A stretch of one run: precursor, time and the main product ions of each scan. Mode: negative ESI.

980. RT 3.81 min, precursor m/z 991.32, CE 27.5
# Intense [>50%]
853.68
# Moderate [15-50%]
767.55 796.07 796.85
# Faint [<15%]
628.11 650.22 692.42 712.68 732.01 733.06 741.43 760.47 761.52 763.49 768.40 769.03 794.70 822.62 844.60 845.60 854.42 855.12 858.03 859.11 878.37 879.46 887.56 891.57 907.14 918.07 955.85 960.20 970.01 972.42 973.22 974.90

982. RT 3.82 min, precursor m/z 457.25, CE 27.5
# Intense [>50%]
345.19 375.22 377.24
# Moderate [15-50%]
313.01 343.30 346.21 376.41 378.28
# Faint [<15%]
184.09 267.21 269.20 284.09 299.11 311.11 314.20 331.27 344.34 361.98 414.29

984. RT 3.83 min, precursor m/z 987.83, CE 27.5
# Intense [>50%]
763.94 764.63 792.46 793.12
# Moderate [15-50%]
728.73 756.21 756.94 757.70 887.53
# Faint [<15%]
388.32 723.96 729.60 765.64 783.16 784.21 791.40 794.11 841.32 842.01 850.10 859.11 886.82 888.28 889.19 894.60 910.10 911.16 923.00 923.88 956.78 957.57 965.20 969.06 970.15 978.45 979.21

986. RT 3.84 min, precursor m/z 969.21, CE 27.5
# Intense [>50%]
745.37 774.22
# Moderate [15-50%]
710.01 711.08 719.43 745.98 746.82 773.13 775.13 831.74 868.97 951.11 960.20
# Faint [<15%]
648.37 701.29 720.37 736.85 738.61 739.81 764.97 766.01 800.42 823.18 829.45 835.86 841.59 869.59 870.19 872.57 876.32 877.10 905.64 922.62 937.57 938.52 952.03

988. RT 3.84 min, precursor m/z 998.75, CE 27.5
# Intense [>50%]
775.13 803.67
# Moderate [15-50%]
739.63 767.94 776.17 802.86 804.67 861.10 978.03
# Faint [<15%]
499.17 671.33 740.52 756.67 761.20 766.16 768.75 778.41 779.35 787.47 795.15 823.30 852.19 861.74 887.29 898.75 899.77 905.75 925.71 933.75 934.47 967.57 968.72 975.74 976.67 981.07 989.75

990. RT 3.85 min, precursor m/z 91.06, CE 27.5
# Intense [>50%]
90.90
# Faint [<15%]
58.97 70.93 88.93

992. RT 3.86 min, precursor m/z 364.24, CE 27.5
# Intense [>50%]
127.02 235.03 332.12
# Moderate [15-50%]
256.11 288.15 289.14 300.13 320.21 333.20 349.13
# Faint [<15%]
113.14 128.01 154.13 160.99 187.08 195.13 227.06 236.17 238.08 257.11 273.14 274.14 283.03 301.05 303.24 305.19 306.16 314.18 317.06 319.12 321.14 335.11 345.35 346.17 347.15 350.15

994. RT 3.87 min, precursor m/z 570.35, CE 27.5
# Intense [>50%]
408.16
# Moderate [15-50%]
376.12 409.22
# Faint [<15%]
344.21 377.17 388.25 389.03 390.15 432.05 450.29 525.37 538.23 539.29 552.25 553.24

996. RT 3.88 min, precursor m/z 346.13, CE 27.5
# Intense [>50%]
161.93
# Faint [<15%]
302.27

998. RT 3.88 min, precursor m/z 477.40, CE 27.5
# Intense [>50%]
391.29 415.31 459.33
# Moderate [15-50%]
392.45 416.36
# Faint [<15%]
161.30 233.05 305.31 314.21 343.43 413.95 432.32 433.33 458.72 460.25

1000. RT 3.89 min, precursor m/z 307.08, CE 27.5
# Intense [>50%]
291.98
# Moderate [15-50%]
263.17 289.03
# Faint [<15%]
153.05 195.04 202.68 204.08 219.01 220.19 229.54 231.26 234.51 245.17 248.21 250.55 262.52 264.16 265.19 271.99 274.14 275.00 278.23 279.23 293.11

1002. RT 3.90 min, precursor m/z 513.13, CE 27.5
# Intense [>50%]
351.17
# Moderate [15-50%]
319.18
# Faint [<15%]
243.07 275.23 320.21 349.60 352.30 392.26 393.18 394.03 425.49 437.48 438.80 452.38 467.26 469.16 470.18 479.87 490.73 494.35 495.19 496.08 502.93

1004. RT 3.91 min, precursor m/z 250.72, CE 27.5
# Intense [>50%]
96.87
# Moderate [15-50%]
207.05
# Faint [<15%]
78.92 92.93 136.95 152.97 178.11 179.11 182.99 189.21 189.98 192.81 193.42 201.85 206.38 216.98 217.77 220.38 225.05 228.07 231.98 232.92 235.08

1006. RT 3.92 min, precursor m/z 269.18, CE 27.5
# Intense [>50%]
225.06
# Faint [<15%]
181.22

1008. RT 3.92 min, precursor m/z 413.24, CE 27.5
# Intense [>50%]
338.17 355.25
# Moderate [15-50%]
369.25 394.17 395.04 396.23 397.25
# Faint [<15%]
189.17 262.99 268.99 282.22 284.03 298.97 307.12 308.40 333.71 337.18 341.10 344.02 349.26 350.15 353.05 354.11 366.26 367.38 368.30 370.35 376.09 377.18 378.14 379.21 380.17 380.92 383.39 391.15 412.91

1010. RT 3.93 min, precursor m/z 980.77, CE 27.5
# Intense [>50%]
785.67
# Moderate [15-50%]
721.55 750.17 756.99 757.61
# Faint [<15%]
631.56 722.47 742.28 743.61 748.05 751.08 758.46 776.31 777.24 784.75 786.62 825.38 834.37 835.31 843.11 843.88 872.12 880.41 881.25 882.02 887.41 888.10 903.17 912.22 916.41 949.48 950.21 962.40 963.39 964.11 971.62

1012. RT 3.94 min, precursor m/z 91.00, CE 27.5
# Intense [>50%]
90.99
# Faint [<15%]
58.98 71.00 88.93

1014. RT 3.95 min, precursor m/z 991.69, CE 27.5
# Intense [>50%]
768.18 796.65
# Moderate [15-50%]
732.69 761.00 764.24 795.65 797.57 854.32 891.47
# Faint [<15%]
693.46 694.41 721.23 742.55 743.55 754.06 759.17 762.03 765.21 766.53 769.06 787.33 788.48 845.22 846.11 855.13 879.54 892.64 898.56 909.36 927.38 928.19 948.17 960.54 961.26 973.86 982.64

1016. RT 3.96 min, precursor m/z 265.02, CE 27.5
# Intense [>50%]
108.92
# Faint [<15%]
93.03 93.90 109.89 154.90 163.09 165.20 170.92 178.10 179.03 189.89 192.81 194.05 207.10 207.93 218.97 220.85 221.76 223.17 224.88 231.95 237.98 238.98 246.03 247.04 264.98

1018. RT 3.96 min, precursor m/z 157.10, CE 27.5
# Intense [>50%]
157.06
# Faint [<15%]
97.02 108.92 111.94 113.05 114.02 116.92 128.79 139.03

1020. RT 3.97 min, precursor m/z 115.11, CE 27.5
# Intense [>50%]
115.04
# Faint [<15%]
70.98 97.02

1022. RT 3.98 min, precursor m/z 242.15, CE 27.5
# Intense [>50%]
181.14 225.12
# Faint [<15%]
182.17 197.16 198.17 199.18 212.91 222.92 224.09 226.19

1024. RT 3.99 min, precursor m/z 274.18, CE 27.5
# Intense [>50%]
230.11
# Faint [<15%]
200.03 231.18 255.00

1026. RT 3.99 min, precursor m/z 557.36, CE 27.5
# Intense [>50%]
379.27
# Moderate [15-50%]
380.32 395.27
# Faint [<15%]
239.92 343.92 371.33 377.27 396.35 413.11 436.40 437.47 444.04 447.31 459.12 459.94 466.89 488.16 493.26 494.65 495.31 496.04 511.89 513.11 514.33 522.07 525.82 527.42 535.21 536.12 538.21 539.23 540.30 541.56 543.84 557.35

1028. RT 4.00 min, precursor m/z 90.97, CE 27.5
# Intense [>50%]
90.89
# Faint [<15%]
58.99 71.00 89.03

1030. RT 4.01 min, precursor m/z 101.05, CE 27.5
# Intense [>50%]
101.01
# Faint [<15%]
56.86 82.96

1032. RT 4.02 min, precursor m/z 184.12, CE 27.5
# Intense [>50%]
139.05 141.08 165.13
# Moderate [15-50%]
88.92 101.09 109.06 125.10 155.04 167.13 168.11
# Faint [<15%]
56.87 69.07 72.99 77.01 83.21 92.16 93.07 96.92 98.99 110.73 112.92 115.06 118.81 119.91 121.09 123.02 135.23 137.02 140.03 147.08 151.17 152.18 152.97 166.06 169.16 184.51

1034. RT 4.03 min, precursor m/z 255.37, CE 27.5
# Intense [>50%]
237.17 255.21
# Moderate [15-50%]
210.33 211.23 212.28 213.19 223.06 236.13
# Faint [<15%]
74.08 113.06 116.92 120.90 137.73 141.19 148.33 153.08 154.31 156.00 157.14 161.19 167.94 173.13 179.99 192.13 193.63 194.26 195.28 197.87 206.43 215.89 218.12 224.27 224.98 226.09 234.99 245.22

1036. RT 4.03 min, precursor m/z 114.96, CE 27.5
# Intense [>50%]
114.93
# Faint [<15%]
70.89 96.78

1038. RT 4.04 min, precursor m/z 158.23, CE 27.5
# Intense [>50%]
158.15
# Faint [<15%]
157.16

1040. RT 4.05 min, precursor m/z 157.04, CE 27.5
# Intense [>50%]
157.12
# Faint [<15%]
113.02

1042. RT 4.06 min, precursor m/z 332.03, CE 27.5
# Intense [>50%]
245.06
# Faint [<15%]
119.96 167.10 210.99 243.08 246.11 287.05 313.16 314.06 315.24

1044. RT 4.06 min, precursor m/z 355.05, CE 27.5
# Intense [>50%]
311.16
# Moderate [15-50%]
237.06
# Faint [<15%]
193.01 240.10 267.34 283.22

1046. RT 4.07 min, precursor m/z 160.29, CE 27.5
# Intense [>50%]
159.11
# Moderate [15-50%]
160.23

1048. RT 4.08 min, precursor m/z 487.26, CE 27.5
# Intense [>50%]
167.04 324.32 443.01 469.22
# Moderate [15-50%]
296.17 323.30 442.08 443.85 452.13 455.24 468.12 470.22
# Faint [<15%]
165.02 177.13 216.16 219.32 309.29 325.55 329.10 359.18 366.08 380.92 388.31 393.54 398.18 400.65 410.30 413.07 418.95 427.38 430.59 456.18 457.45 464.28 471.58 487.09

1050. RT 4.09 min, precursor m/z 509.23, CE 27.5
# Intense [>50%]
491.16
# Moderate [15-50%]
389.34 492.27
# Faint [<15%]
322.39 390.45 447.30 448.11 464.30 465.26 466.24 473.35 474.28 476.77 477.58 509.28

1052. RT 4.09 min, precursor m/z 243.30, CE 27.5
# Intense [>50%]
78.91
# Faint [<15%]
93.22 122.15 125.07 139.20 147.04 150.92 178.80 181.24 197.32 198.11 199.13 199.92 210.84 212.93 215.06 216.19 225.17 226.60

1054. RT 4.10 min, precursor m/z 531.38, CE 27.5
# Intense [>50%]
513.30
# Moderate [15-50%]
514.20
# Faint [<15%]
495.24

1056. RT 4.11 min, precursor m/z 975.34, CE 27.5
# Intense [>50%]
487.31
# Moderate [15-50%]
567.35
# Faint [<15%]
549.36

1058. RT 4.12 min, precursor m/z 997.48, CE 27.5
# Intense [>50%]
589.20
# Moderate [15-50%]
509.32
# Faint [<15%]
491.34 510.32 571.24 590.24

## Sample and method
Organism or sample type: Rattus norvegicus
Instrument: Thermo Q Exactive Orbitrap
Material: brain tissue
Method: negative mode, reversed phase C18-PFP
Sample: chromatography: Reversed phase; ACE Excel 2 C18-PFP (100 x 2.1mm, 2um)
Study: Cocaine administration and withdrawal
Repository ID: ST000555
